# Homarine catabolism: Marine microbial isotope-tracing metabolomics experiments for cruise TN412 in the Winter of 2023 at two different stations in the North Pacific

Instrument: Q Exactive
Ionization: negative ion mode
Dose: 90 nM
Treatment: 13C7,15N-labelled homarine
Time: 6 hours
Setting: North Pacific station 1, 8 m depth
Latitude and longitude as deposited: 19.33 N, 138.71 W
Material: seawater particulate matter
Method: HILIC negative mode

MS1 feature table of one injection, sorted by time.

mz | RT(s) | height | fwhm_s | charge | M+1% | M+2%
185.154 | 92 | 6.0e4 | 13 | - | - | -
115.039 | 92 | 4.3e4 | 22 | - | - | -
61.017 | 93 | 1.4e5 | 14 | - | - | -
401.088 | 93 | 8.5e4 | 8 | - | - | -
283.629 | 93 | 5.0e4 | 92 | - | - | -
227.017 | 93 | 3.4e4 | 17 | - | - | -
117.018 | 93 | 3.2e4 | 8 | - | - | -
329.128 | 94 | 8.0e4 | 8 | - | - | -
136.051 | 94 | 6.7e4 | 13 | - | - | -
227.202 | 94 | 6.4e4 | 26 | - | - | -
162.982 | 95 | 2.3e5 | 5 | - | - | -
118.991 | 95 | 1.6e5 | 5 | - | - | -
123.948 | 95 | 3.0e4 | 6 | - | - | -
283.638 | 96 | 6.6e4 | 614 | - | - | -
74.023 | 96 | 3.1e4 | 11 | - | - | -
206.046 | 97 | 4.4e4 | 21 | - | - | -
101.982 | 98 | 2.3e5 | 17 | - | - | -
165.040 | 98 | 8.0e4 | 12 | - | - | -
225.113 | 98 | 5.0e4 | 5 | - | - | -
288.998 | 99 | 6.6e4 | 6 | - | - | -
173.118 | 100 | 6.6e4 | 7 | - | - | -
325.185 | 100 | 4.2e4 | 10 | - | - | -
336.328 | 101 | 1.0e5 | 71 | - | - | -
116.933 | 101 | 4.2e4 | 9 | - | - | -
199.043 | 102 | 4.9e4 | 7 | - | - | -
65.013 | 103 | 2.5e5 | 9 | - | - | -
92.024 | 103 | 2.2e5 | 5 | - | - | -
145.051 | 103 | 1.9e5 | 7 | - | - | -
120.056 | 103 | 1.9e5 | 4 | - | - | -
105.045 | 103 | 1.8e5 | 6 | - | - | -
133.051 | 103 | 1.8e5 | 8 | - | - | -
82.029 | 103 | 1.7e5 | 8 | - | - | -
81.045 | 103 | 1.6e5 | 6 | - | - | -
136.051 | 103 | 1.5e5 | 4 | - | - | -
130.040 | 103 | 1.4e5 | 6 | - | - | -
89.042 | 103 | 1.3e5 | 10 | - | - | -
123.055 | 103 | 1.3e5 | 5 | - | - | -
121.051 | 103 | 1.2e5 | 10 | - | - | -
171.067 | 103 | 1.1e5 | 7 | - | - | -
110.035 | 103 | 1.1e5 | 4 | - | - | -
134.035 | 103 | 1.1e5 | 15 | - | - | -
118.040 | 103 | 1.1e5 | 10 | - | - | -
148.051 | 103 | 1.0e5 | 4 | - | - | -
95.024 | 103 | 1.0e5 | 6 | - | - | -
111.055 | 103 | 8.9e4 | 7 | - | - | -
114.019 | 103 | 5.4e4 | 13 | - | - | -
196.170 | 103 | 4.4e4 | 13 | - | - | -
100.039 | 103 | 4.2e4 | 16 | - | - | -
80.916 | 103 | 3.8e4 | 12 | - | - | -
61.027 | 104 | 6.4e4 | 18 | - | - | -
199.097 | 104 | 5.4e4 | 6 | - | - | -
119.049 | 104 | 4.4e4 | 10 | - | - | -
101.982 | 105 | 1.9e5 | 18 | - | - | -
177.091 | 105 | 6.4e4 | 8 | - | - | -
82.040 | 107 | 2.5e5 | 4 | - | - | -
92.024 | 107 | 2.0e5 | 4 | - | - | -
271.086 | 108 | 7.5e4 | 7 | - | - | -
160.084 | 108 | 4.7e4 | 8 | - | - | -
311.187 | 109 | 6.0e4 | 7 | - | - | -
71.013 | 109 | 5.7e4 | 30 | - | - | -
173.023 | 109 | 5.5e4 | 5 | - | - | -
129.055 | 109 | 3.4e4 | 5 | - | - | -
220.887 | 109 | 2.8e4 | 11 | - | - | -
179.034 | 109 | 8.5e4 | 5 | - | - | -
123.952 | 109 | 3.0e4 | 9 | - | - | -
91.029 | 110 | 2.4e5 | 4 | - | - | -
61.115 | 110 | 1.7e5 | 21 | - | - | -
375.166 | 111 | 3.3e4 | 11 | - | - | -
193.014 | 111 | 2.6e4 | 9 | - | - | -
214.968 | 112 | 1.4e5 | 6 | - | - | -
61.002 | 112 | 1.3e5 | 5 | - | - | -
216.965 | 112 | 5.3e4 | 5 | - | - | -
130.998 | 112 | 3.4e4 | 24 | - | - | -
165.092 | 112 | 2.8e4 | 8 | - | - | -
311.169 | 114 | 5.0e4 | 14 | - | - | -
197.082 | 115 | 8.7e4 | 7 | - | - | -
165.019 | 115 | 6.8e4 | 7 | - | - | -
159.007 | 115 | 5.0e4 | 8 | - | - | -
61.115 | 116 | 1.6e5 | 9 | - | - | -
239.140 | 116 | 8.2e4 | 65 | - | - | -
167.019 | 116 | 2.9e4 | 5 | - | - | -
158.911 | 117 | 2.0e5 | 6 | - | - | -
160.911 | 117 | 1.5e5 | 6 | - | - | -
176.843 | 117 | 8.9e4 | 6 | - | - | -
135.044 | 117 | 8.1e4 | 7 | - | - | -
204.913 | 117 | 6.5e4 | 113 | - | - | -
390.848 | 117 | 6.3e4 | 4 | - | - | -
178.843 | 118 | 4.4e4 | 5 | - | - | -
80.011 | 118 | 4.2e4 | 21 | - | - | -
129.091 | 120 | 2.3e5 | 7 | - | - | -
138.940 | 120 | 4.1e4 | 10 | - | - | -
160.949 | 120 | 3.6e4 | 23 | - | - | -
95.975 | 120 | 3.1e4 | 8 | - | - | -
61.115 | 121 | 1.7e5 | 19 | - | - | -
242.176 | 122 | 2.3e5 | 10 | 1 | 16 | -
145.086 | 122 | 7.9e4 | 8 | - | - | -
185.027 | 122 | 7.5e4 | 7 | - | - | -
329.124 | 122 | 5.2e4 | 13 | - | - | -
171.102 | 123 | 9.6e4 | 20 | - | - | -
239.113 | 123 | 3.0e4 | 45 | - | - | -
